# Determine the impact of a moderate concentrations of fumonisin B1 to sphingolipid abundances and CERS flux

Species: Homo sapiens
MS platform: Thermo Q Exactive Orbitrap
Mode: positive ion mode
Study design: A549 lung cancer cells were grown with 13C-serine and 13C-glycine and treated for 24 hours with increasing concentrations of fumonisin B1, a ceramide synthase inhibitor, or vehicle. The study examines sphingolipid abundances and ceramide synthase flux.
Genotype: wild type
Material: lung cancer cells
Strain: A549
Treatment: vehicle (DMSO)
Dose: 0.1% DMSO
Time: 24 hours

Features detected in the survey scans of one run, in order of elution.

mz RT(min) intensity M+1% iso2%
1526.235 12.27 7.7e5 55 -
531.463 12.27 6.5e5 - -
816.629 12.27 4.2e5 - -
1473.148 12.27 3.6e5 - -
740.501 12.27 3.2e5 - -
645.655 12.27 2.5e5 - -
1454.096 12.28 1.5e6 108 71
369.351 12.28 8.1e5 - -
847.624 12.28 6.2e5 - -
982.259 12.28 2.9e5 - -
884.615 12.29 1.0e6 57 -
1474.110 12.29 7.5e5 - -
780.552 12.29 6.9e5 - -
793.570 12.29 6.5e5 - -
662.617 12.29 4.5e5 - -
1498.160 12.30 1.4e6 70 -
742.650 12.30 1.2e6 - -
563.540 12.30 1.2e6 44 -
1533.204 12.30 1.1e6 - -
617.550 12.30 1.1e6 62 -
1546.217 12.30 6.5e5 94 -
1497.960 12.30 5.9e5 61 -
853.727 12.30 5.2e5 - -
705.564 12.31 1.8e6 42 -
772.612 12.31 1.7e6 - -
1222.345 12.31 1.3e6 63 56
1220.346 12.31 1.1e6 100 -
792.554 12.31 1.0e6 - -
846.621 12.31 9.7e5 - -
784.560 12.31 8.7e5 63 -
1496.144 12.31 4.8e5 84 -
854.729 12.31 4.8e5 - -
1582.172 12.31 3.5e5 - -
1513.985 12.32 5.9e5 82 85
756.635 12.32 4.5e5 - -
1558.215 12.32 1.8e6 59 52
912.648 12.32 1.4e6 61 -
1474.158 12.32 7.4e5 87 -
1478.095 12.32 7.1e5 88 -
850.573 12.32 5.8e5 - -
1589.171 12.32 5.4e5 - -
1546.117 12.32 4.0e5 - -
846.639 12.33 7.8e5 - -
927.742 12.33 7.1e5 73 -
781.619 12.33 5.1e5 - -
1409.053 12.34 1.6e6 103 44
635.540 12.34 1.4e6 56 -
875.649 12.34 1.2e6 52 -
1475.065 12.34 8.9e5 - -
743.654 12.34 8.7e5 - -
1733.601 12.34 6.9e5 - -
1547.120 12.34 6.6e5 98 67
872.638 12.34 5.7e5 - -
1545.728 12.34 4.4e5 - -
816.553 12.34 3.8e5 - -
1508.199 12.35 1.6e6 95 45
1539.157 12.35 1.2e6 - -
1575.215 12.35 9.2e5 49 -
1522.166 12.35 7.3e5 108 -
1465.138 12.35 5.7e5 63 -
925.796 12.35 5.5e5 - -
1588.167 12.35 5.4e5 - -
789.649 12.35 3.8e5 - -
587.540 12.36 2.0e6 35 -
1524.190 12.36 2.0e6 93 35
1490.153 12.36 1.3e6 91 41
767.632 12.36 9.8e5 61 -
661.614 12.36 6.9e5 - -
1554.790 12.36 6.7e5 - -
548.540 12.36 5.9e5 - -
1433.054 12.36 5.3e5 - -
1464.068 12.36 5.2e5 - -
1558.740 12.36 5.2e5 120 -
694.496 12.36 5.1e5 - -
667.449 12.36 4.8e5 - -
1533.160 12.36 4.6e5 - -
1541.218 12.36 3.1e5 - -
579.535 12.37 1.5e6 60 -
708.512 12.37 1.2e6 42 -
1476.068 12.37 8.3e5 67 -
392.192 12.37 8.2e5 - -
1500.169 12.37 7.6e5 - -
822.628 12.37 7.2e5 - -
1449.045 12.37 5.3e5 - -
1447.032 12.37 5.1e5 - -
821.589 12.37 5.0e5 - -
1562.210 12.37 4.6e5 128 -
552.311 12.37 3.5e5 - -
1538.153 12.38 1.6e6 - -
701.410 12.38 1.3e6 58 -
383.141 12.38 1.1e6 - -
1536.758 12.38 7.4e5 115 -
1134.790 12.38 6.2e5 64 61
1511.217 12.38 6.1e5 124 -
1536.134 12.38 5.9e5 125 -
1582.214 12.38 5.5e5 - -
1423.033 12.38 5.3e5 111 -
1364.861 12.38 3.8e5 - -
829.669 12.38 2.8e5 - -
568.297 12.39 1.9e6 - -
